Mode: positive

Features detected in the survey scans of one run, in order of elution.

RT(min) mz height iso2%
4.10 803.997 3.4e4 -
4.10 546.678 3.0e4 -
4.10 649.394 2.7e4 -
4.10 806.734 2.6e4 -
4.10 543.342 2.6e4 -
4.10 643.600 2.6e4 -
4.10 643.806 2.5e4 -
4.10 542.016 2.4e4 -
4.10 644.591 2.3e4 -
4.10 653.395 2.3e4 -
4.10 546.517 2.1e4 -
4.10 541.000 1.9e4 -
4.10 653.594 1.9e4 -
4.10 544.491 1.9e4 -
4.10 658.577 1.4e4 -
4.10 649.770 1.3e4 -
4.10 539.174 1.3e4 -
4.10 809.466 1.2e4 -
4.10 636.990 1.2e4 -
4.10 650.375 1.1e4 -
4.10 541.655 1.1e4 -
4.10 645.366 1.0e4 -
4.10 660.580 9.8e3 -
4.10 807.966 9.0e3 -
4.10 653.777 7.7e3 -
4.10 655.614 4.7e4 -
4.10 657.207 4.6e4 -
4.10 551.002 4.6e4 -
4.10 549.522 4.5e4 -
4.10 549.687 4.1e4 -
4.10 656.216 3.9e4 -
4.10 543.669 3.6e4 -
4.10 815.005 3.5e4 -
4.10 547.503 3.3e4 -
4.10 816.244 2.9e4 -
4.10 805.235 2.7e4 -
4.10 658.200 2.7e4 -
4.10 816.999 2.5e4 -
4.10 817.739 2.4e4 -
4.10 652.403 2.4e4 -
4.10 817.988 2.2e4 -
4.10 551.832 2.2e4 -
4.10 652.611 2.1e4 -
4.10 542.362 2.0e4 -
4.10 548.163 2.0e4 -
4.10 820.475 1.8e4 -
4.10 820.219 1.6e4 -
4.10 550.840 1.5e4 -
4.10 661.980 1.4e4 -
4.10 549.161 1.4e4 -
4.10 660.780 1.2e4 -
4.10 660.980 1.2e4 -
4.10 555.315 1.1e4 -
4.10 658.378 1.1e4 -
4.11 826.265 4.6e4 -
4.11 556.859 4.6e4 -
4.11 664.418 4.2e4 -
4.11 657.999 4.1e4 -
4.11 558.022 4.0e4 -
4.11 666.011 4.0e4 -
4.11 665.018 3.7e4 -
4.11 554.842 3.3e4 -
4.11 827.257 3.2e4 -
4.11 554.021 3.2e4 -
4.11 555.665 3.1e4 -
4.11 554.671 3.1e4 -
4.11 826.010 3.0e4 -
4.11 556.685 2.9e4 -
4.11 547.339 2.9e4 -
4.11 828.744 2.6e4 -
4.11 828.005 2.5e4 -
4.11 828.491 2.1e4 -
4.11 831.480 1.9e4 -
4.11 667.783 1.8e4 -
4.11 665.218 1.7e4 -
4.11 667.382 1.7e4 -
4.11 666.211 1.7e4 -
4.11 560.670 1.6e4 -
4.11 553.166 1.5e4 -
4.11 669.784 1.5e4 -
4.11 674.042 1.5e4 -
4.11 556.019 1.4e4 -
4.11 552.663 1.2e4 -
4.12 838.510 4.7e4 -
4.12 837.522 4.6e4 -
4.12 674.818 4.2e4 -
4.12 558.339 4.2e4 -
4.12 566.674 4.1e4 -
4.12 673.222 4.1e4 -
4.12 565.353 4.1e4 -
4.12 564.027 4.0e4 -
4.12 559.169 3.7e4 -
4.12 675.210 3.7e4 -
4.12 667.005 2.3e4 -
4.12 563.008 2.2e4 -
4.12 563.169 2.1e4 -
4.12 667.598 2.1e4 -
4.12 671.005 2.1e4 -
4.12 670.217 2.0e4 -
4.12 562.523 1.8e4 -
4.12 676.389 1.8e4 -
4.12 842.486 1.7e4 -
4.12 675.015 1.6e4 -
4.12 842.736 1.5e4 -
4.12 669.583 1.4e4 -
4.12 671.206 1.3e4 -
4.12 221.138 1.2e4 -
4.12 568.322 8.9e3 -
4.12 556.317 8.0e3 -
4.12 849.519 4.4e4 -
4.12 684.419 4.0e4 -
4.12 683.621 3.9e4 -
4.12 682.634 3.8e4 -
4.12 673.825 3.5e4 -
4.12 682.026 3.4e4 -
4.12 849.267 2.9e4 -
4.12 561.524 2.7e4 -
4.12 848.027 2.7e4 -
4.12 675.813 2.6e4 -
4.12 850.755 2.6e4 -
4.12 837.765 2.5e4 -
4.12 568.528 2.1e4 -
4.12 682.847 1.8e4 -
4.12 569.172 1.8e4 -
4.12 685.197 1.8e4 -
4.12 570.683 1.6e4 -
4.12 853.236 1.6e4 -
4.12 853.488 1.5e4 -
4.12 583.832 1.3e4 -
4.12 687.192 1.1e4 -
4.12 577.328 1.1e4 -
4.13 859.533 4.4e4 -
4.13 692.430 4.1e4 -
4.13 859.283 4.1e4 -
4.13 693.217 4.0e4 -
4.13 576.856 4.0e4 -
4.13 588.188 3.6e4 -
4.13 576.035 3.4e4 -
4.13 580.857 3.4e4 -
4.13 690.837 3.4e4 -
4.13 691.438 3.1e4 -
4.13 581.349 3.0e4 -
4.13 581.516 3.0e4 -
4.13 860.273 2.7e4 -
4.13 571.865 2.7e4 -
4.13 861.763 2.6e4 -
4.13 859.028 2.3e4 -
4.13 678.820 2.0e4 -
4.13 687.829 1.7e4 -
4.13 571.172 1.6e4 -
4.13 574.673 1.5e4 -
4.13 692.625 1.4e4 -
4.13 695.999 1.4e4 -
4.13 584.830 1.1e4 -
4.13 582.329 1.1e4 -
4.13 586.041 4.6e4 -
4.13 860.517 4.3e4 -
4.13 584.190 4.3e4 -
4.13 871.531 4.1e4 -
4.13 578.699 3.7e4 -
4.13 700.239 3.6e4 -
4.13 701.233 3.5e4 -
4.13 699.639 3.4e4 -
4.13 590.869 3.0e4 -
4.13 576.683 2.9e4 -
4.13 871.279 2.8e4 -
4.13 577.683 2.7e4 -
4.13 872.764 2.4e4 -
4.13 870.037 2.4e4 -
4.13 584.539 2.3e4 -
4.13 693.424 2.3e4 -
4.13 569.346 2.3e4 -
4.13 583.678 2.1e4 -
4.13 582.177 1.8e4 -
4.13 581.035 1.8e4 -
4.13 864.499 1.8e4 -
4.13 705.006 1.6e4 -
4.13 872.520 1.5e4 -
4.13 589.336 1.4e4 -
4.13 702.406 1.3e4 -
4.13 265.163 1.3e4 -
4.13 177.113 1.1e4 -
4.13 243.152 1.0e4 -
4.14 587.366 4.4e4 -
4.14 700.631 4.3e4 -
4.14 588.684 4.3e4 -
4.14 870.292 4.2e4 -
4.14 709.439 3.8e4 -
4.14 881.543 3.8e4 -
4.14 710.040 3.3e4 -
4.14 583.540 3.2e4 -
4.14 584.024 3.1e4 -
4.14 591.358 3.0e4 -
4.14 701.624 2.7e4 -
4.14 585.185 2.6e4 -
4.14 709.047 2.4e4 -
4.14 591.187 2.1e4 -
4.14 701.429 1.8e4 -
4.14 596.342 1.6e4 -
4.14 599.343 1.5e4 -
